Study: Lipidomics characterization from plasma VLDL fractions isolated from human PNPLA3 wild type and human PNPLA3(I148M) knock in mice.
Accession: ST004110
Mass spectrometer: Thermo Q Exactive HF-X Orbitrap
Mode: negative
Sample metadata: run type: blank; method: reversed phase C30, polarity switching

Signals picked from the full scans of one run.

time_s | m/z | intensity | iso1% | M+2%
1055 | 411.3849 | 1.1e5 | - | -
1055 | 208.0725 | 9.0e4 | - | -
1056 | 384.9487 | 1.7e5 | - | -
1056 | 743.5955 | 1.1e5 | - | -
1056 | 1734.9413 | 1.1e5 | - | -
1056 | 238.9318 | 8.8e4 | - | -
1057 | 280.0899 | 1.1e5 | - | -
1058 | 248.8288 | 1.4e5 | - | -
1058 | 595.5293 | 1.0e5 | - | -
1058 | 642.8070 | 9.0e4 | - | -
1059 | 369.1029 | 1.4e5 | - | -
1059 | 290.1194 | 1.1e5 | - | -
1059 | 509.4391 | 9.6e4 | - | -
1060 | 793.6296 | 1.6e5 | - | -
1060 | 1433.9603 | 1.1e5 | - | -
1060 | 852.9630 | 8.7e4 | - | -
1061 | 295.0361 | 1.5e5 | - | -
1061 | 362.9415 | 1.0e5 | - | -
1061 | 264.9343 | 1.0e5 | - | -
1061 | 625.6045 | 9.6e4 | - | -
1062 | 763.6059 | 1.2e5 | - | -
1062 | 699.4976 | 1.1e5 | - | -
1062 | 292.0902 | 1.1e5 | - | -
1062 | 756.9455 | 1.0e5 | - | -
1062 | 249.4393 | 9.0e4 | - | -
1062 | 483.4696 | 8.9e4 | - | -
1062 | 244.9930 | 8.2e4 | - | -
1062 | 221.1543 | 8.2e4 | - | -
1063 | 636.6391 | 9.7e4 | - | -
1064 | 677.6214 | 9.6e4 | - | -
1064 | 508.8931 | 8.9e4 | - | -
1064 | 1767.9526 | 1.5e5 | - | -
1064 | 355.0868 | 1.3e5 | - | -
1064 | 513.4778 | 1.2e5 | - | -
1064 | 458.8948 | 1.1e5 | - | -
1064 | 202.9179 | 9.0e4 | - | -
1065 | 637.5949 | 1.6e5 | - | -
1065 | 697.5225 | 1.2e5 | - | -
1065 | 654.6113 | 9.7e4 | - | -
1066 | 744.9545 | 1.2e5 | - | -
